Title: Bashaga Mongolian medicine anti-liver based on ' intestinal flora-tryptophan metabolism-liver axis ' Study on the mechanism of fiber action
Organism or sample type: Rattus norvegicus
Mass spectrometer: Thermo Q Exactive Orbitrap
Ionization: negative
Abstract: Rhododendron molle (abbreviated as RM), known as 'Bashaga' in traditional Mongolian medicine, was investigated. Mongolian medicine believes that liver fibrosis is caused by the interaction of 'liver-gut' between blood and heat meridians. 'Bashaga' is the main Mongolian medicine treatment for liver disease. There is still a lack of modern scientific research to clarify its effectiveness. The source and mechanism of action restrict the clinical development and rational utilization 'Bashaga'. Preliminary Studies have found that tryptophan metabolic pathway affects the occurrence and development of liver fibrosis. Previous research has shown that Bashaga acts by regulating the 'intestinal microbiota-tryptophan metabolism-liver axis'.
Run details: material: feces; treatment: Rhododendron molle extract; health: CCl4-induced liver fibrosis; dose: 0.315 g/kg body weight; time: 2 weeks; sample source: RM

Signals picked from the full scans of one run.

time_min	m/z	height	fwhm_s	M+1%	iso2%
2.78	129.0181	9.1e4	14	-	-
2.78	308.0997	8.9e4	10	-	-
2.78	347.1455	8.3e4	21	-	-
2.78	211.0275	8.1e4	8	-	-
2.78	220.0820	7.7e4	8	-	-
2.78	322.1142	7.5e4	8	-	-
2.78	244.0281	7.4e4	21	-	-
2.78	287.1359	7.3e4	13	-	-
2.78	246.0617	7.2e4	12	-	-
2.78	272.1252	6.9e4	8	-	-
2.78	226.0827	6.5e4	13	-	-
2.78	331.1509	6.1e4	12	-	-
2.78	240.0257	6.1e4	6	-	-
2.78	248.0774	5.2e4	8	-	-
2.78	330.1304	5.2e4	8	-	-
2.78	226.1192	4.6e4	10	-	-
2.78	196.0719	4.5e4	17	-	-
2.81	142.0498	5.6e5	12	-	-
2.81	273.0727	3.3e5	10	-	-
2.81	321.0284	3.2e5	10	-	-
2.81	234.0073	3.1e5	12	-	-
2.81	287.9815	2.9e5	10	-	-
2.81	248.0231	2.3e5	14	-	-
2.81	601.1615	2.3e5	10	-	-
2.81	266.0893	2.1e5	10	-	-
2.81	204.0870	2.1e5	12	-	-
2.81	307.0493	2.1e5	17	-	-
2.81	259.0392	2.0e5	12	-	-
2.81	180.0657	2.0e5	17	-	-
2.81	170.0449	1.8e5	23	-	-
2.81	204.9804	1.7e5	8	-	-
2.81	340.1509	1.7e5	10	-	-
2.81	144.0654	1.5e5	14	-	-
2.81	217.1187	1.5e5	21	-	-
2.81	210.0877	1.2e5	12	-	-
2.81	274.1408	1.2e5	10	-	-
2.81	265.1193	1.1e5	10	-	-
2.81	194.0814	1.1e5	10	-	-
2.81	238.1194	1.0e5	10	-	-
2.81	290.0341	9.6e4	21	-	-
2.81	177.0759	9.5e4	12	-	-
2.81	515.1250	9.4e4	8	-	-
2.81	321.0756	9.3e4	10	-	-
2.81	240.0986	8.9e4	19	-	-
2.81	242.1142	8.7e4	12	-	-
2.81	373.1725	8.5e4	14	-	-
2.81	243.1347	7.8e4	19	-	-
2.81	595.1072	7.4e4	8	-	-
2.81	199.0716	7.2e4	12	-	-
2.81	175.0239	7.1e4	10	-	-
2.81	271.0502	6.8e4	17	-	-
2.81	233.0662	6.8e4	8	-	-
2.81	301.1515	5.6e4	19	-	-
2.81	241.1189	5.4e4	15	-	-
2.81	140.0341	5.2e4	17	-	-
2.85	259.1297	5.4e5	12	-	-
2.85	261.0436	3.7e5	10	-	-
2.85	180.0518	2.9e5	10	-	-
2.85	230.0665	2.4e5	12	-	-
2.85	335.0648	2.2e5	8	-	-
2.85	364.1252	1.9e5	10	-	-
2.85	120.0442	1.9e5	10	-	-
2.85	250.0388	1.8e5	19	-	-
2.85	247.0279	1.7e5	19	-	-
2.85	262.0930	1.4e5	14	-	-
2.85	306.1191	1.4e5	10	-	-
2.85	203.0554	1.4e5	14	-	-
2.85	255.1347	1.4e5	12	-	-
2.85	257.1141	1.2e5	19	-	-
2.85	278.1242	1.1e5	10	-	-
2.85	205.0710	1.0e5	14	-	-
2.85	272.0776	1.0e5	17	-	-
2.85	339.0756	9.9e4	29	-	-
2.85	130.0497	9.9e4	12	-	-
2.85	207.0867	9.0e4	17	-	-
2.85	415.1717	9.0e4	17	-	-
2.85	275.0780	8.2e4	8	-	-
2.85	209.0484	7.7e4	17	-	-
2.85	115.0387	7.2e4	10	-	-
2.85	349.0598	6.6e4	10	-	-
2.85	329.1831	6.0e4	8	-	-
2.85	163.0601	5.6e4	12	-	-
2.85	294.0648	5.5e4	17	-	-
2.85	201.0398	5.4e4	21	-	-
2.85	315.1197	4.8e4	17	-	-
2.88	379.1066	5.7e5	10	-	-
2.88	226.0351	4.6e5	8	-	-
2.88	108.0441	4.3e5	10	-	-
2.88	186.0762	4.3e5	10	-	-
2.88	291.0543	4.0e5	10	-	-
2.88	220.0279	3.7e5	10	-	-
2.88	262.0390	3.5e5	10	-	-
2.88	147.0651	3.2e5	15	-	-
2.88	264.9680	3.0e5	10	-	-
2.88	281.9708	2.6e5	8	-	-
2.88	295.0491	2.2e5	12	-	-
2.88	276.0177	2.0e5	12	-	-
2.88	251.0228	2.0e5	14	-	-
2.88	125.0344	2.0e5	10	-	-
2.88	253.0386	1.8e5	27	-	-
